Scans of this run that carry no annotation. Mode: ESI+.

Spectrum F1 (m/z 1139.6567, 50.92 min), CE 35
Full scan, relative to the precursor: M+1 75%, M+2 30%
|| mass/charge || I ||
|| 1081.535 || 100 ||
|| 1121.651 || 38 ||
|| 1010.484 || 5 ||
|| 1111.621 || 3 ||
|| 1053.611 || 3 ||
|| 1082.599 || 2 ||
|| 1121.040 || 2 ||

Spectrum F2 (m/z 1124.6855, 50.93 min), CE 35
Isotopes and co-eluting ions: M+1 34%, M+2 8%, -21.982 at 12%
|| mass/charge || I ||
|| 1065.688 || 100 ||
|| 1066.636 || 93 ||
|| 1105.688 || 23 ||
|| 1106.640 || 22 ||
|| 994.544 || 7 ||
|| 995.743 || 6 ||
|| 1096.656 || 3 ||
|| 1038.729 || 3 ||
|| 1037.724 || 3 ||
|| 1095.646 || 3 ||
|| 863.510 || 3 ||
|| 898.620 || 2 ||
|| 864.472 || 2 ||
|| 1062.733 || 2 ||
|| 949.708 || 1 ||
|| 1067.623 || 1 ||
|| 881.418 || 1 ||
|| 1061.623 || 1 ||

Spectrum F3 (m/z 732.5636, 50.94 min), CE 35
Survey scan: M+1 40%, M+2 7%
|| mass/charge || I ||
|| 570.373 || 100 ||
|| 552.550 || 12 ||
|| 520.434 || 7 ||
|| 454.365 || 5 ||
|| 714.317 || 4 ||
|| 453.263 || 4 ||
|| 519.377 || 3 ||
|| 715.134 || 2 ||
|| 611.188 || 2 ||
|| 521.546 || 2 ||
|| 547.869 || 2 ||
|| 455.357 || 2 ||
|| 696.296 || 2 ||
|| 716.328 || 1 ||
|| 691.549 || 1 ||
|| 687.387 || 1 ||
|| 534.407 || 1 ||
|| 437.160 || 1 ||

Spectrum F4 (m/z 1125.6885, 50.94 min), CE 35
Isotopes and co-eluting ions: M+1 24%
|| mass/charge || I ||
|| 1067.705 || 100 ||
|| 1066.813 || 50 ||
|| 1107.679 || 34 ||
|| 1106.611 || 9 ||
|| 996.695 || 7 ||
|| 1065.875 || 7 ||
|| 1097.799 || 4 ||
|| 995.751 || 4 ||
|| 1068.596 || 4 ||
|| 1039.617 || 3 ||
|| 864.585 || 2 ||
|| 1096.844 || 2 ||
|| 1063.720 || 2 ||
|| 1038.386 || 1 ||
|| 950.572 || 1 ||
|| 865.611 || 1 ||
|| 900.540 || 1 ||
|| 1079.547 || 1 ||

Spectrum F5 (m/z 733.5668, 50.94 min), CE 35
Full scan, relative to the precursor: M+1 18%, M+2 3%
|| mass/charge || I ||
|| 571.386 || 100 ||
|| 715.556 || 19 ||
|| 553.352 || 14 ||
|| 521.216 || 9 ||
|| 570.170 || 9 ||
|| 611.890 || 8 ||
|| 621.651 || 7 ||
|| 716.393 || 7 ||
|| 520.190 || 6 ||
|| 454.477 || 5 ||
|| 705.574 || 5 ||
|| 453.173 || 4 ||
|| 692.174 || 4 ||
|| 690.029 || 3 ||
|| 635.408 || 3 ||
|| 455.312 || 3 ||
|| 426.198 || 3 ||
|| 559.440 || 3 ||

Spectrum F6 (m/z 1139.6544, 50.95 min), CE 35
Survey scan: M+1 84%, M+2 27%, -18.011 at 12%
|| mass/charge || I ||
|| 1081.582 || 100 ||
|| 1121.569 || 38 ||
|| 1010.532 || 4 ||
|| 1111.598 || 3 ||
|| 1053.732 || 2 ||
|| 914.596 || 2 ||
|| 1082.606 || 2 ||
|| 879.451 || 1 ||

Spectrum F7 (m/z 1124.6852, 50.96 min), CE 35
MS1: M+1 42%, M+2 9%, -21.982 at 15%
|| mass/charge || I ||
|| 1066.624 || 100 ||
|| 1065.629 || 65 ||
|| 1106.623 || 27 ||
|| 1105.634 || 15 ||
|| 995.722 || 8 ||
|| 1096.702 || 5 ||
|| 994.561 || 5 ||
|| 1038.602 || 4 ||
|| 1095.606 || 3 ||
|| 1037.626 || 3 ||
|| 1067.669 || 2 ||
|| 899.613 || 2 ||
|| 863.579 || 2 ||
|| 1062.673 || 2 ||
|| 864.630 || 2 ||
|| 898.518 || 1 ||
|| 949.638 || 1 ||
|| 1107.596 || 1 ||

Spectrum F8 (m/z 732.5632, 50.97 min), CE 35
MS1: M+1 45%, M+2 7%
|| mass/charge || I ||
|| 570.339 || 100 ||
|| 520.366 || 15 ||
|| 454.107 || 7 ||
|| 552.547 || 7 ||
|| 611.055 || 3 ||
|| 714.557 || 3 ||
|| 453.364 || 3 ||
|| 696.192 || 3 ||
|| 519.317 || 2 ||
|| 703.791 || 2 ||
|| 521.227 || 2 ||
|| 710.900 || 2 ||
|| 715.350 || 2 ||
|| 549.411 || 1 ||
|| 494.374 || 1 ||
|| 620.477 || 1 ||
|| 593.544 || 1 ||
|| 571.019 || 1 ||

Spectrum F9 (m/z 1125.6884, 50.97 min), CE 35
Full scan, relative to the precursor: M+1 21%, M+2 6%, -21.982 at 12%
|| mass/charge || I ||
|| 1067.629 || 100 ||
|| 1066.628 || 65 ||
|| 1107.623 || 27 ||
|| 1106.630 || 13 ||
|| 996.671 || 6 ||
|| 995.588 || 5 ||
|| 1097.588 || 4 ||
|| 1039.622 || 4 ||
|| 1096.643 || 3 ||
|| 1038.631 || 2 ||
|| 864.494 || 2 ||
|| 1063.733 || 2 ||
|| 865.563 || 1 ||
|| 899.665 || 1 ||
|| 900.655 || 1 ||
|| 994.528 || 1 ||
|| 950.619 || 1 ||

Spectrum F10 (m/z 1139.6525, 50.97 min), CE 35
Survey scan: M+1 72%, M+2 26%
|| mass/charge || I ||
|| 1081.549 || 100 ||
|| 1121.597 || 38 ||
|| 1010.721 || 4 ||
|| 1053.693 || 3 ||
|| 1111.666 || 2 ||
|| 1082.524 || 2 ||
|| 914.461 || 1 ||
|| 1122.691 || 1 ||
|| 1010.072 || 1 ||

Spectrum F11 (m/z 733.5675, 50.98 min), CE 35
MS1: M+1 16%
|| mass/charge || I ||
|| 571.445 || 100 ||
|| 521.470 || 18 ||
|| 715.378 || 16 ||
|| 570.044 || 15 ||
|| 621.412 || 9 ||
|| 553.370 || 9 ||
|| 397.118 || 8 ||
|| 455.312 || 7 ||
|| 716.338 || 6 ||
|| 520.380 || 5 ||
|| 506.530 || 5 ||
|| 635.978 || 5 ||
|| 347.240 || 5 ||
|| 687.648 || 4 ||
|| 577.759 || 4 ||
|| 552.353 || 4 ||
|| 453.368 || 3 ||
|| 638.624 || 3 ||

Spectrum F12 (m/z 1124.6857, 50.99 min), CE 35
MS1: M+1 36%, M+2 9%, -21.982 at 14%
|| mass/charge || I ||
|| 1066.614 || 100 ||
|| 1065.651 || 76 ||
|| 1106.626 || 24 ||
|| 1105.664 || 16 ||
|| 995.708 || 7 ||
|| 994.574 || 5 ||
|| 1096.641 || 3 ||
|| 1038.572 || 3 ||
|| 1037.548 || 3 ||
|| 1067.608 || 2 ||
|| 1095.544 || 2 ||
|| 898.602 || 2 ||
|| 864.502 || 1 ||
|| 899.529 || 1 ||
|| 863.673 || 1 ||
|| 949.675 || 1 ||
|| 1062.670 || 1 ||

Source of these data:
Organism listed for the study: Brassica oleracea var. capitata
Acquired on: LTQ-FT (Thermo Fisher Scientific)
Sample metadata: cultivar: YR Tenkuu; organism: Brassica oleracea var. capitata; tissue: leaf
Study: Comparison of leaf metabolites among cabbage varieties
